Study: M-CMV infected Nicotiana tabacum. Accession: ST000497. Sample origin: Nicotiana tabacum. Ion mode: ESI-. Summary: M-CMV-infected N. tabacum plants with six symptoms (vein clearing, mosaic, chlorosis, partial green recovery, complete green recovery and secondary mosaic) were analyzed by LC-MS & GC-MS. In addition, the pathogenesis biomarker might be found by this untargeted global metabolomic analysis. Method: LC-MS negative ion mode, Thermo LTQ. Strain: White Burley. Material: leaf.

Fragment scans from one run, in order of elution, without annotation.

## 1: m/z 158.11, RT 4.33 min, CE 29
data <- data.frame(mz = c(156.99, 158.00),
  ab = c(17.0, 100.0))

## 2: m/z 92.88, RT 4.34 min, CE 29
data <- data.frame(mz = c(72.99, 92.77),
  ab = c(0.4, 100.0))

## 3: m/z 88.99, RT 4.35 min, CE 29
data <- data.frame(mz = c(87.72, 88.67),
  ab = c(20.7, 100.0))

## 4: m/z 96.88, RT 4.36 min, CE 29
data <- data.frame(mz = c(52.76, 96.63),
  ab = c(2.1, 100.0))

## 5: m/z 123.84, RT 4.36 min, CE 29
data <- data.frame(mz = c(59.79, 61.74, 78.90, 79.59, 90.90, 91.89, 97.04, 104.04, 104.85, 106.05, 108.92, 123.81),
  ab = c(9.5, 46.6, 2.5, 44.8, 6.0, 1.2, 2.5, 1.6, 8.3, 1.4, 1.6, 100.0))

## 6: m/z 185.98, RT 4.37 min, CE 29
data <- data.frame(mz = c(88.88, 89.76, 90.74, 91.80, 92.86, 110.80, 111.84, 112.88, 115.27, 115.93, 116.94, 121.02, 121.74, 122.83, 123.89, 124.87, 133.75, 134.91, 135.93, 140.41, 141.02, 141.93, 145.92, 146.83, 147.90, 148.95, 153.03, 153.93, 155.05, 155.97, 164.79, 166.00, 166.82, 167.94, 170.73, 186.24),
  ab = c(2.8, 4.7, 17.2, 19.5, 21.2, 5.6, 4.4, 2.6, 5.1, 10.4, 6.1, 3.8, 11.4, 14.2, 27.2, 19.2, 4.1, 7.7, 3.6, 9.4, 17.4, 6.0, 8.9, 43.7, 39.4, 15.6, 4.2, 7.1, 11.6, 3.4, 4.2, 35.4, 100.0, 39.2, 3.9, 11.8))

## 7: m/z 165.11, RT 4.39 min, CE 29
data <- data.frame(mz = c(59.76, 60.88, 70.73, 73.17, 73.78, 74.83, 75.80, 83.86, 84.91, 86.91, 90.88, 92.84, 99.92, 100.89, 101.87, 102.86, 103.89, 105.01, 117.93, 118.80, 119.71, 120.97, 131.87, 132.95, 133.95, 135.19, 136.09, 136.95, 138.09, 145.99, 146.94, 147.93, 148.86, 149.97, 150.96, 164.78),
  ab = c(9.5, 9.3, 6.0, 6.7, 27.6, 22.9, 8.5, 8.2, 9.7, 16.8, 10.0, 45.5, 7.3, 30.3, 30.4, 13.2, 5.1, 5.0, 11.6, 5.6, 10.5, 32.9, 14.8, 53.5, 23.5, 7.6, 38.7, 100.0, 10.4, 6.3, 81.5, 13.6, 94.3, 12.8, 4.6, 48.7))

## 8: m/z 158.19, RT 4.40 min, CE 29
data <- data.frame(mz = c(112.96, 158.01),
  ab = c(0.5, 100.0))

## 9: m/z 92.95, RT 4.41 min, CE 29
data <- data.frame(mz = c(73.93, 92.69),
  ab = c(0.1, 100.0))

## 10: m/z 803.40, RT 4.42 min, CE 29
data <- data.frame(mz = c(771.37, 772.40),
  ab = c(100.0, 18.5))

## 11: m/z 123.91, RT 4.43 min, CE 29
data <- data.frame(mz = c(59.76, 61.78, 79.57, 80.76, 90.90, 92.86, 96.84, 103.85, 104.82, 123.79),
  ab = c(12.2, 76.9, 51.3, 3.6, 9.6, 2.0, 2.7, 2.3, 11.1, 100.0))

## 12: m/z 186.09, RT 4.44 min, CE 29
data <- data.frame(mz = c(88.79, 89.73, 90.80, 91.83, 92.88, 110.80, 114.90, 115.91, 116.81, 120.92, 121.92, 122.86, 123.95, 124.89, 125.90, 127.96, 128.77, 133.91, 134.75, 135.96, 139.95, 140.98, 141.91, 145.01, 145.97, 147.06, 148.01, 148.97, 152.67, 154.06, 154.98, 165.93, 166.97, 167.97, 168.89, 186.04),
  ab = c(3.9, 8.8, 17.3, 24.0, 19.7, 6.4, 4.1, 13.2, 17.3, 3.0, 14.6, 15.2, 32.2, 35.5, 4.6, 3.2, 3.1, 4.6, 8.7, 7.8, 6.0, 26.9, 6.9, 4.8, 11.1, 38.1, 35.4, 8.1, 3.2, 9.2, 10.1, 45.8, 100.0, 48.0, 3.5, 4.9))
